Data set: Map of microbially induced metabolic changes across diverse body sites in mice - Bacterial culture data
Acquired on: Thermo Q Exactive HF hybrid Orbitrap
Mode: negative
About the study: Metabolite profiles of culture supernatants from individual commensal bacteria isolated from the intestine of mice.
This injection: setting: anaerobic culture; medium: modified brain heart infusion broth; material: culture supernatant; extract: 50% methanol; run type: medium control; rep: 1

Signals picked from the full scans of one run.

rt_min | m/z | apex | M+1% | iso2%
0.73 | 231.930 | 4.1e5 | 4 | 2
0.73 | 130.943 | 1.6e5 | - | -
0.73 | 59.996 | 1.1e5 | - | -
0.73 | 98.949 | 1.1e5 | - | -
0.74 | 116.928 | 1.8e6 | - | -
0.74 | 96.960 | 2.6e5 | - | -
0.74 | 117.928 | 2.0e5 | 6 | -
0.74 | 124.954 | 1.8e5 | - | -
0.75 | 185.924 | 2.0e5 | - | -
0.75 | 139.931 | 1.8e5 | - | -
0.77 | 85.999 | 5.5e5 | 1 | -
0.77 | 216.853 | 1.9e5 | - | -
0.80 | 135.970 | 2.7e5 | - | -
0.80 | 247.808 | 1.3e5 | - | -
0.80 | 155.873 | 1.1e5 | - | -
0.80 | 244.003 | 1.1e5 | - | -
0.82 | 316.737 | 1.4e5 | - | -
0.84 | 99.925 | 5.6e5 | - | -
0.88 | 234.819 | 1.6e5 | - | -
0.92 | 89.024 | 1.4e6 | 4 | -
0.93 | 200.092 | 5.6e5 | 9 | -
0.93 | 103.040 | 2.7e5 | 4 | -
0.93 | 156.102 | 1.4e5 | 7 | -
0.94 | 197.807 | 4.2e5 | 2 | 47
0.94 | 195.810 | 3.3e5 | 2 | -
0.94 | 112.985 | 3.1e5 | 2 | 1
0.94 | 190.927 | 1.1e5 | 3 | -
0.98 | 165.040 | 2.0e5 | 4 | -
0.98 | 101.024 | 1.5e5 | 3 | -
1.04 | 171.946 | 1.8e5 | 3 | 2
1.04 | 188.949 | 1.5e5 | 3 | 3
1.09 | 111.019 | 2.8e6 | 4 | -
1.16 | 105.960 | 1.4e5 | - | -
1.36 | 186.076 | 1.3e5 | 7 | -
1.37 | 312.834 | 2.1e5 | 21 | 6
1.41 | 147.065 | 2.0e5 | 6 | -
1.47 | 158.045 | 1.2e5 | 5 | -
1.54 | 343.138 | 1.7e5 | 17 | 2
1.65 | 169.991 | 7.5e5 | 6 | 4
1.65 | 126.001 | 6.2e5 | 5 | 4
1.66 | 172.097 | 1.7e5 | 10 | -
1.68 | 84.009 | 1.4e5 | 2 | -
1.69 | 128.017 | 3.0e5 | 5 | 4
1.69 | 158.081 | 2.3e5 | 6 | -
1.84 | 73.029 | 4.9e5 | 2 | -
1.85 | 117.019 | 9.3e6 | 4 | -
1.86 | 216.943 | 4.0e5 | 3 | 2
1.86 | 99.008 | 2.1e5 | 4 | -
1.86 | 257.026 | 1.9e5 | 8 | 2
1.91 | 135.970 | 2.0e5 | 2 | -
2.01 | 178.050 | 3.1e5 | 8 | -
2.03 | 84.009 | 1.1e5 | - | -
2.09 | 84.009 | 1.2e5 | - | -
2.16 | 84.009 | 1.5e5 | - | -
2.32 | 119.034 | 2.2e6 | 0 | 1
2.33 | 225.087 | 2.3e6 | 11 | 1
2.34 | 241.118 | 8.4e5 | 12 | -
2.68 | 130.050 | 2.7e5 | 5 | -
2.72 | 227.103 | 3.9e5 | 10 | 1
2.90 | 122.024 | 3.1e5 | 6 | -
2.90 | 228.032 | 1.7e5 | 9 | 4
2.91 | 259.074 | 1.2e5 | - | -
3.20 | 227.103 | 9.3e5 | 11 | 1
3.20 | 328.077 | 3.0e5 | 11 | 2
3.21 | 83.025 | 1.5e5 | 2 | -
3.23 | 84.009 | 7.1e5 | 2 | -
3.23 | 183.933 | 6.7e5 | 3 | 3
3.23 | 131.071 | 1.4e5 | 5 | -
3.24 | 136.891 | 1.7e5 | - | -
3.24 | 139.944 | 1.2e5 | - | -
3.26 | 243.061 | 7.8e5 | 8 | 2
3.26 | 289.066 | 5.1e5 | 10 | -
3.28 | 200.858 | 3.0e5 | - | -
3.28 | 258.097 | 1.9e5 | 10 | -
3.28 | 234.819 | 1.6e5 | - | -
3.28 | 312.834 | 1.1e5 | 22 | 4
3.29 | 117.918 | 1.1e5 | - | -
3.35 | 114.019 | 5.0e5 | 4 | -
3.36 | 225.087 | 1.0e6 | 11 | -
3.36 | 211.071 | 8.7e5 | 9 | -
3.40 | 275.102 | 1.4e5 | 13 | -
3.40 | 68.014 | 1.1e5 | - | -
3.41 | 118.004 | 1.3e5 | 4 | -
3.45 | 213.087 | 5.3e5 | 9 | 1
3.46 | 90.009 | 2.9e5 | 3 | -
3.47 | 105.960 | 4.8e5 | 1 | 4
3.51 | 244.081 | 5.7e5 | 9 | 1
3.51 | 126.904 | 4.8e5 | - | -
3.52 | 200.092 | 1.6e5 | 7 | -
3.55 | 105.989 | 4.2e5 | - | -
3.60 | 261.087 | 3.2e5 | 12 | -
3.60 | 245.059 | 2.1e5 | 8 | 4
3.61 | 220.813 | 1.1e5 | - | -
3.64 | 85.999 | 1.2e5 | - | -
3.67 | 315.118 | 5.4e5 | 13 | 1
3.67 | 130.087 | 4.3e5 | 5 | -
3.67 | 173.092 | 2.6e5 | 7 | -
3.67 | 187.006 | 1.6e5 | 6 | 4
3.68 | 199.071 | 2.5e6 | 8 | 1
3.71 | 151.025 | 2.8e6 | 5 | -
3.84 | 218.816 | 2.5e5 | - | -
3.84 | 220.813 | 2.4e5 | 2 | 26
3.85 | 137.035 | 6.4e5 | 6 | -
3.87 | 116.071 | 1.4e5 | 3 | -
3.89 | 239.076 | 2.1e5 | 7 | -
3.90 | 135.970 | 2.6e5 | 2 | 3
3.90 | 149.045 | 2.3e5 | - | -
3.90 | 210.087 | 2.3e5 | - | -
3.94 | 57.975 | 2.1e6 | 1 | 7
3.94 | 157.900 | 1.4e6 | 1 | 4
3.94 | 287.835 | 9.4e5 | 4 | 19
3.94 | 264.828 | 9.2e5 | 3 | 38
3.94 | 178.880 | 6.9e5 | 2 | 44
3.94 | 199.880 | 3.8e5 | 1 | 9
3.94 | 158.900 | 1.5e5 | - | -
3.95 | 241.822 | 4.5e5 | 2 | 60
3.99 | 172.061 | 1.5e5 | 5 | -
4.00 | 75.008 | 1.7e5 | - | -
4.00 | 157.011 | 1.1e5 | - | -
4.04 | 197.807 | 7.2e5 | 2 | 47
4.04 | 195.810 | 5.7e5 | - | -
4.04 | 99.925 | 4.4e5 | - | -
4.04 | 249.087 | 1.2e5 | 11 | -
4.04 | 274.118 | 1.1e5 | 17 | -
4.05 | 216.050 | 4.4e5 | 8 | -
4.05 | 164.071 | 2.1e5 | 8 | -
4.05 | 207.076 | 2.1e5 | 9 | -
4.11 | 119.975 | 3.9e5 | 2 | -
4.12 | 241.082 | 2.4e5 | 10 | -
4.12 | 247.808 | 1.3e5 | - | -
4.13 | 354.202 | 1.8e5 | 19 | -
4.14 | 115.003 | 2.2e5 | 3 | -
4.14 | 316.737 | 2.1e5 | - | -
4.14 | 241.822 | 1.7e5 | - | -
4.14 | 224.802 | 1.2e5 | - | -
4.15 | 134.894 | 1.2e6 | - | -
4.15 | 126.904 | 1.1e6 | - | -
4.15 | 136.891 | 3.7e5 | - | -
4.16 | 135.894 | 1.3e5 | 5 | -
4.20 | 82.954 | 3.0e5 | - | -
4.21 | 89.024 | 3.7e6 | 3 | -
4.21 | 185.056 | 1.0e6 | 7 | -
4.21 | 71.013 | 9.1e5 | 2 | -
4.21 | 269.086 | 8.7e5 | 9 | -
4.21 | 113.024 | 8.0e5 | 4 | -
4.21 | 143.034 | 6.2e5 | 6 | -
4.21 | 101.024 | 5.3e5 | 4 | -
4.21 | 59.013 | 4.9e5 | - | -
4.21 | 365.118 | 3.3e5 | 14 | -
4.21 | 119.034 | 3.1e5 | - | -
4.21 | 278.980 | 2.6e5 | - | -
4.21 | 131.034 | 2.3e5 | 4 | -
4.21 | 211.071 | 2.1e5 | 10 | -
4.21 | 306.967 | 1.8e5 | 9 | -
4.21 | 87.008 | 1.5e5 | - | -
4.22 | 161.045 | 8.8e5 | 6 | -
4.22 | 158.900 | 1.6e5 | - | -
4.23 | 179.055 | 7.6e6 | 6 | 1
4.23 | 57.975 | 2.7e6 | 1 | 5
4.23 | 215.032 | 2.4e6 | 6 | 32
4.23 | 225.060 | 1.9e6 | 7 | 2
4.23 | 178.880 | 1.5e6 | 2 | 43
4.23 | 157.900 | 1.5e6 | 1 | 4
4.23 | 84.951 | 1.1e5 | - | -
4.24 | 287.835 | 3.9e5 | 4 | 16
4.24 | 264.828 | 3.5e5 | 3 | 30
4.24 | 351.091 | 2.1e5 | 12 | -
4.24 | 199.880 | 1.8e5 | - | -
4.26 | 340.186 | 3.3e5 | 16 | -
4.26 | 188.948 | 1.6e5 | - | -
4.27 | 264.071 | 1.1e6 | 9 | -
4.28 | 333.998 | 3.6e5 | 10 | -
4.29 | 135.970 | 2.7e5 | - | -
4.29 | 367.103 | 2.2e5 | - | -
4.30 | 243.967 | 5.1e5 | 6 | 3
4.30 | 171.946 | 1.5e5 | - | -
4.31 | 119.975 | 1.0e6 | 2 | 4
4.31 | 116.928 | 9.1e5 | - | -
4.34 | 312.093 | 3.6e6 | 12 | -
4.34 | 134.047 | 4.1e5 | 4 | -
4.34 | 302.065 | 4.1e5 | 10 | 30
4.34 | 356.119 | 1.4e5 | 12 | -
4.35 | 351.104 | 3.0e5 | 12 | -
4.35 | 266.088 | 2.2e5 | 10 | -
4.35 | 129.055 | 1.9e5 | 6 | -
4.38 | 409.144 | 1.9e5 | 17 | -
4.38 | 139.003 | 1.7e5 | 6 | -
4.39 | 229.082 | 1.4e6 | 10 | 1
4.45 | 135.031 | 3.9e6 | 5 | -
4.45 | 194.102 | 1.6e5 | - | -
4.46 | 326.170 | 6.6e5 | 15 | -
4.49 | 276.097 | 1.4e5 | 13 | -
4.51 | 409.244 | 1.1e5 | 20 | -
4.54 | 190.928 | 3.4e5 | 3 | -
4.54 | 218.816 | 1.2e5 | - | -
4.55 | 146.938 | 2.9e5 | 2 | -
4.55 | 183.933 | 2.2e5 | - | -
4.55 | 170.056 | 1.7e5 | 6 | -
4.55 | 241.082 | 1.4e5 | 10 | -
4.55 | 155.873 | 1.2e5 | - | -
